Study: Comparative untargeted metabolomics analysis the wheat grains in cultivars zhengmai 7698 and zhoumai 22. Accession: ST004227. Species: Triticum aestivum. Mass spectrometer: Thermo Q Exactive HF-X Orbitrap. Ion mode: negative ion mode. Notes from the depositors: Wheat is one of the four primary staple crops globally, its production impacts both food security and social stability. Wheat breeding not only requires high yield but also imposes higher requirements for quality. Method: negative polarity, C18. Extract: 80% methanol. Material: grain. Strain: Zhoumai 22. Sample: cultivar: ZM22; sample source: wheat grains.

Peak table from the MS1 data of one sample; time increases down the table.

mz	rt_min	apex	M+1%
883.2290	5.84	3.7e6	55
411.2006	5.84	3.4e6	-
765.3559	5.84	2.9e6	-
333.1557	5.84	2.6e6	-
419.1666	5.84	2.2e6	-
413.0426	5.84	2.2e6	-
495.2448	5.84	2.1e6	-
271.0502	5.84	2.0e6	-
597.3397	5.84	1.5e6	-
205.0284	5.84	1.3e6	-
197.0025	5.85	4.8e6	-
377.2809	5.85	4.3e6	-
341.1096	5.85	4.3e6	-
581.3552	5.85	3.0e6	-
319.0385	5.85	3.0e6	-
169.1226	5.85	2.6e6	-
721.3661	5.85	2.4e6	-
173.0020	5.85	2.3e6	-
247.0194	5.85	2.1e6	-
625.3449	5.85	1.6e6	-
220.9839	5.86	6.1e6	-
381.0178	5.86	4.1e6	-
227.0130	5.86	2.0e6	-
605.2251	5.86	1.6e6	-
224.9955	5.87	6.7e6	-
214.9933	5.87	6.6e6	-
231.0047	5.87	6.3e6	-
333.0176	5.87	5.8e6	-
210.9987	5.87	5.7e6	-
393.2874	5.87	5.2e6	-
239.0900	5.87	4.0e6	-
176.9966	5.87	3.5e6	-
253.1446	5.87	2.8e6	-
229.1080	5.87	2.5e6	-
443.1353	5.87	2.2e6	-
161.0013	5.87	1.5e6	-
444.9948	5.87	1.4e6	-
361.1871	5.88	2.3e6	-
413.1244	5.88	1.9e6	-
433.2454	5.88	1.6e6	-
389.1821	5.88	1.5e6	-
203.0127	5.89	1.5e6	-
210.9821	5.89	1.5e6	-
337.0293	5.90	6.0e6	-
245.0031	5.90	6.0e6	-
387.2392	5.90	5.0e6	-
341.1970	5.90	5.0e6	-
725.3974	5.90	4.2e6	40
539.3445	5.90	4.1e6	-
173.1176	5.90	3.7e6	-
265.0103	5.90	3.7e6	-
304.9855	5.90	3.4e6	-
140.9947	5.90	3.0e6	-
441.1746	5.90	2.8e6	-
251.0110	5.90	2.7e6	-
335.0334	5.90	2.6e6	-
183.0039	5.90	2.6e6	-
269.1395	5.90	2.5e6	-
395.0341	5.90	2.2e6	-
143.0704	5.90	1.6e6	-
272.9802	5.90	1.5e6	-
218.9860	5.91	9.6e6	-
214.1445	5.91	9.1e6	-
228.9896	5.91	8.9e6	-
262.9762	5.91	8.1e6	-
675.3219	5.91	7.1e6	32
341.1037	5.91	6.2e6	-
283.0010	5.91	6.2e6	-
232.9841	5.91	5.5e6	-
769.3873	5.91	5.5e6	41
353.0239	5.91	5.3e6	-
336.9923	5.91	4.9e6	-
166.9919	5.91	4.6e6	-
367.0020	5.91	4.6e6	-
219.0044	5.91	3.7e6	-
164.9960	5.91	3.7e6	-
205.0085	5.91	3.5e6	-
445.0312	5.91	3.1e6	-
385.0303	5.91	3.0e6	-
352.9860	5.91	2.9e6	-
409.2709	5.91	2.7e6	-
317.0224	5.91	2.7e6	-
525.1977	5.91	2.6e6	-
185.0023	5.91	2.4e6	-
241.1080	5.91	2.3e6	-
351.0448	5.91	2.0e6	-
213.0138	5.91	2.0e6	-
335.1714	5.91	2.0e6	-
427.0403	5.91	1.8e6	-
366.9842	5.91	1.7e6	-
267.0258	5.91	1.7e6	-
455.2777	5.91	1.6e6	-
245.0204	5.91	1.5e6	-
351.0082	5.92	7.5e6	-
216.9888	5.92	6.2e6	-
196.9837	5.92	5.7e6	-
348.9921	5.92	3.4e6	-
413.0245	5.92	3.4e6	-
285.0771	5.92	2.9e6	-
743.3104	5.92	2.4e6	-
347.0329	5.92	2.2e6	-
399.1086	5.92	2.1e6	-
477.0375	5.92	2.1e6	-
235.0192	5.92	1.8e6	-
501.0200	5.92	1.7e6	-
457.2426	5.92	1.7e6	-
661.3451	5.92	1.5e6	-
683.3867	5.93	6.4e6	38
375.2651	5.93	4.7e6	-
631.3319	5.93	4.7e6	32
365.0238	5.93	4.6e6	-
419.2655	5.93	4.4e6	-
199.0971	5.93	3.8e6	-
277.1081	5.93	3.7e6	-
277.0101	5.93	3.6e6	-
439.2809	5.93	2.5e6	-
609.3492	5.93	2.3e6	-
367.0394	5.93	1.7e6	-
222.9822	5.93	1.3e6	-
236.9953	5.94	7.6e6	-
375.2759	5.94	5.9e6	-
208.9838	5.94	5.0e6	-
767.3716	5.94	4.2e6	-
221.0791	5.94	3.2e6	-
397.0302	5.94	3.2e6	-
273.1709	5.94	3.0e6	-
753.3864	5.94	2.8e6	-
155.1069	5.94	2.3e6	-
673.3062	5.94	2.1e6	-
261.1861	5.94	1.9e6	-
259.0195	5.94	1.7e6	-
629.3161	5.94	1.6e6	-
487.0039	5.94	1.4e6	-
279.0063	5.95	6.7e6	-
605.3184	5.95	4.8e6	37
399.0081	5.95	4.7e6	-
587.3055	5.95	3.9e6	-
243.0052	5.95	3.1e6	-
190.9279	5.95	2.6e6	-
286.9765	5.95	2.5e6	-
379.0394	5.95	2.1e6	-
293.0226	5.95	1.9e6	-
325.0298	5.95	1.5e6	-
519.0105	5.95	1.4e6	-
515.0352	5.95	1.3e6	-
727.3530	5.96	3.8e6	41
321.1555	5.96	2.3e6	-
359.0329	5.96	1.6e6	-
227.1287	5.96	1.6e6	-
483.0293	5.96	1.5e6	-
344.9808	5.96	1.5e6	-
773.3585	5.97	5.0e6	45
369.0355	5.97	4.8e6	-
463.2189	5.97	4.1e6	-
729.3684	5.97	3.6e6	-
531.2813	5.97	3.0e6	-
249.0151	5.97	2.6e6	-
393.2750	5.97	1.5e6	-
221.6005	5.97	1.3e6	-
307.0014	5.98	7.3e6	-
368.9986	5.98	6.0e6	-
565.3232	5.98	5.7e6	31
272.9968	5.98	5.0e6	-
771.3430	5.98	4.8e6	42
213.1128	5.98	4.4e6	-
463.0219	5.98	3.5e6	-
518.3054	5.98	3.2e6	-
377.0232	5.98	2.7e6	-
297.0165	5.98	2.5e6	-
174.9976	5.98	2.4e6	-
301.2020	5.98	2.0e6	-
357.1921	5.98	1.6e6	-
459.0473	5.98	1.5e6	-
839.3317	5.98	1.5e6	-
145.0860	5.99	9.7e6	-
355.0200	5.99	8.3e6	-
431.0148	5.99	4.4e6	-
151.1119	5.99	4.1e6	-
341.1094	5.99	4.0e6	-
267.1238	5.99	3.2e6	-
384.9926	5.99	3.1e6	-
213.0740	5.99	2.0e6	-
237.0149	5.99	1.8e6	-
505.0327	5.99	1.7e6	-
407.0344	5.99	1.5e6	-
320.9814	5.99	1.3e6	-
271.0613	6.00	3.9e6	-
437.1818	6.00	3.3e6	-
441.2471	6.00	1.8e6	-
585.2904	6.00	1.7e6	-
541.2997	6.00	1.4e6	-
222.9993	6.01	5.0e6	-
311.0128	6.01	4.2e6	-
281.1759	6.01	2.6e6	-
251.0924	6.01	1.8e6	-
231.1600	6.01	1.7e6	-
583.3103	6.01	1.6e6	-
388.9870	6.01	1.3e6	-
339.0076	6.02	7.9e6	-
401.0048	6.02	5.7e6	-
